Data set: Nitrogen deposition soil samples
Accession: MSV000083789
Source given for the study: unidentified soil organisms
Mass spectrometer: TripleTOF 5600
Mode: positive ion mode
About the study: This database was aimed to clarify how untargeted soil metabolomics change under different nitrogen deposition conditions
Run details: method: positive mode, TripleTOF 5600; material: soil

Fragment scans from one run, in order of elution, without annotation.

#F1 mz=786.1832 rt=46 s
(786.184,0.36)
(723.192,0.11)
(723.165,0.11)
(444.063,1.00)
(381.069,0.14)
(365.115,0.06)
(321.046,0.04)
(282.014,0.04)
(261.026,0.08)
(243.018,0.06)

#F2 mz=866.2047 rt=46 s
(786.182,0.69)
(723.180,0.04)
(444.061,1.00)
(381.061,0.08)
(326.110,0.05)
(321.054,0.10)

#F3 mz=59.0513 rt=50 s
(59.052,0.08)
(43.021,1.00)
(42.013,0.47)
(41.041,0.03)

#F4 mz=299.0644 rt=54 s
(283.057,0.23)
(281.064,0.38)
(281.049,1.00)
(265.020,0.22)
(81.072,0.04)
(73.049,0.12)

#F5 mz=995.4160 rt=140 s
(529.231,0.13)
(515.193,0.14)
(402.190,0.08)
(385.166,0.08)
(370.168,0.05)
(353.140,0.50)
(177.076,1.00)
(159.060,0.11)
(127.036,0.03)

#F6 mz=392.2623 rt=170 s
(150.029,0.59)
(149.021,0.78)
(87.044,1.00)
(71.089,0.07)
(43.020,0.16)

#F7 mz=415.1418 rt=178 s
(261.079,0.43)
(233.080,1.00)
(228.044,0.29)
(200.051,0.32)
(173.058,0.54)
(167.070,0.22)
(145.063,0.39)
(127.056,0.22)
(117.069,0.50)
(115.056,0.25)

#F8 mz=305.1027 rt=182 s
(275.106,0.19)
(275.087,1.00)
(275.068,0.26)
(244.998,0.30)
(232.990,0.16)
(207.068,0.19)
(113.964,0.16)
(112.117,0.16)
(73.945,0.16)
(72.938,0.16)

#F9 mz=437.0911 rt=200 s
(437.090,0.40)
(339.121,0.58)
(321.107,0.23)
(307.091,1.00)
(289.082,0.26)
(275.065,0.25)
(264.079,0.37)
(247.074,0.40)
(219.083,0.34)
(191.090,0.21)

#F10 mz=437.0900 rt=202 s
(437.092,0.35)
(339.128,0.14)
(307.094,1.00)
(279.100,0.25)
(278.087,0.19)
(264.077,0.20)
(247.072,0.18)
(235.078,0.13)
(229.067,0.20)
(215.071,0.15)

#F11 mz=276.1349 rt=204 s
(276.132,1.00)
(261.112,0.21)
(247.103,0.30)
(204.083,0.16)
(202.074,0.29)
(190.088,0.22)
(176.095,0.27)
(136.063,0.16)
(109.054,0.15)
(84.963,0.19)

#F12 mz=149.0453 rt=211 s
(149.044,0.09)
(133.013,1.00)
(121.028,0.13)
(115.003,0.47)
(93.034,0.12)
(75.027,0.27)
(73.048,0.23)
(71.032,0.07)
(65.040,0.30)
(45.019,0.07)

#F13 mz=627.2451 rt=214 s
(301.141,0.16)
(209.080,1.00)
(191.069,0.37)
(181.086,0.25)
(181.054,0.15)
(177.051,0.38)
(153.086,0.11)
(149.062,0.24)
(121.067,0.12)
(93.035,0.08)

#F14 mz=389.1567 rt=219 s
(267.998,0.65)
(179.072,0.98)
(177.056,1.00)
(161.058,0.60)
(149.064,0.48)
(147.041,0.46)
(145.028,0.36)
(137.059,0.83)
(119.050,0.41)
(105.072,0.20)

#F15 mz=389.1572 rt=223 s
(356.069,0.39)
(268.003,0.34)
(179.069,1.00)
(177.058,0.95)
(161.059,0.44)
(147.043,0.86)
(145.031,0.57)
(137.061,0.33)
(133.065,0.32)
(119.052,0.19)

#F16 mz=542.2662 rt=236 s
(471.212,0.17)
(405.172,0.29)
(373.132,0.20)
(261.118,0.19)
(243.090,0.25)
(229.118,0.35)
(183.064,1.00)
(163.070,0.13)
(155.070,0.38)
(95.049,0.14)

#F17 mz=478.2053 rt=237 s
(383.141,0.08)
(323.144,0.19)
(323.127,1.00)
(308.101,0.15)
(293.088,0.18)
(291.099,0.51)
(263.106,0.15)
(260.089,0.09)
(231.083,0.08)
(207.028,0.06)

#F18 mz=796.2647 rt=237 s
(761.204,0.04)
(557.222,0.04)
(557.188,0.23)
(557.162,1.00)
(345.100,0.20)
(303.087,0.08)
(177.055,0.58)
(145.028,0.03)

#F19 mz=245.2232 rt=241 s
(200.163,0.10)
(183.119,0.16)
(154.998,0.12)
(128.950,0.14)
(113.962,1.00)
(96.961,0.10)
(87.047,0.10)
(72.938,0.84)
(55.936,0.12)
(46.069,0.30)

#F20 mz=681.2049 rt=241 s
(575.207,0.38)
(575.179,0.76)
(575.134,0.76)
(440.153,0.92)
(440.120,1.00)
(345.119,0.44)
(345.104,0.44)
(331.101,0.43)
(199.073,0.45)
(107.051,0.82)

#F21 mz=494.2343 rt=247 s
(429.196,1.00)
(357.127,0.06)
(327.114,0.21)
(279.101,0.20)
(267.101,0.33)
(222.141,0.09)
(216.133,0.04)
(137.058,0.10)
(85.064,0.11)

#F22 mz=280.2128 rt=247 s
(150.026,0.96)
(149.024,1.00)
(130.979,0.03)
(122.032,0.09)
(121.028,0.13)
(94.036,0.03)
(93.032,0.05)
(58.076,0.03)
(57.072,0.09)
(46.068,0.42)

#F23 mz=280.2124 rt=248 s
(150.027,0.76)
(149.023,1.00)
(122.032,0.07)
(121.028,0.20)
(101.061,0.03)
(93.032,0.06)
(74.099,0.07)
(57.072,0.08)
(46.068,0.37)

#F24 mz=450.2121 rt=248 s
(341.142,0.47)
(323.123,0.54)
(311.126,0.45)
(309.116,1.00)
(291.103,0.75)
(279.110,0.26)
(193.083,0.26)
(187.076,0.26)
(137.059,0.30)
(131.051,0.25)

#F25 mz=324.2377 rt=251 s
(292.081,0.07)
(175.108,0.05)
(149.024,0.48)
(143.079,0.08)
(133.068,0.03)
(115.076,0.05)
(97.064,0.03)
(95.051,0.03)
(87.046,0.04)
(46.068,1.00)

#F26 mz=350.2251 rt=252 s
(333.179,0.60)
(231.905,1.00)
(162.110,0.14)
(72.082,0.09)
(46.068,0.97)
(45.036,0.22)

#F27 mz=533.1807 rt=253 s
(533.178,0.17)
(339.119,0.17)
(337.103,0.18)
(307.096,1.00)
(275.079,0.12)
(215.072,0.17)
(205.050,0.12)
(177.054,0.21)
(161.060,0.15)
(131.049,0.16)

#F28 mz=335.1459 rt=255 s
(335.142,1.00)
(173.051,0.04)

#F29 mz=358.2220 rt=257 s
(341.092,0.21)
(182.151,0.12)
(113.062,0.10)
(86.098,0.02)
(80.050,1.00)
(46.067,0.48)

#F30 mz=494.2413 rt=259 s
(477.118,0.36)
(357.136,0.29)
(343.123,0.46)
(327.124,1.00)
(325.109,0.63)
(297.111,0.25)
(295.095,0.62)
(265.095,0.27)
(253.084,0.29)
(233.082,0.25)
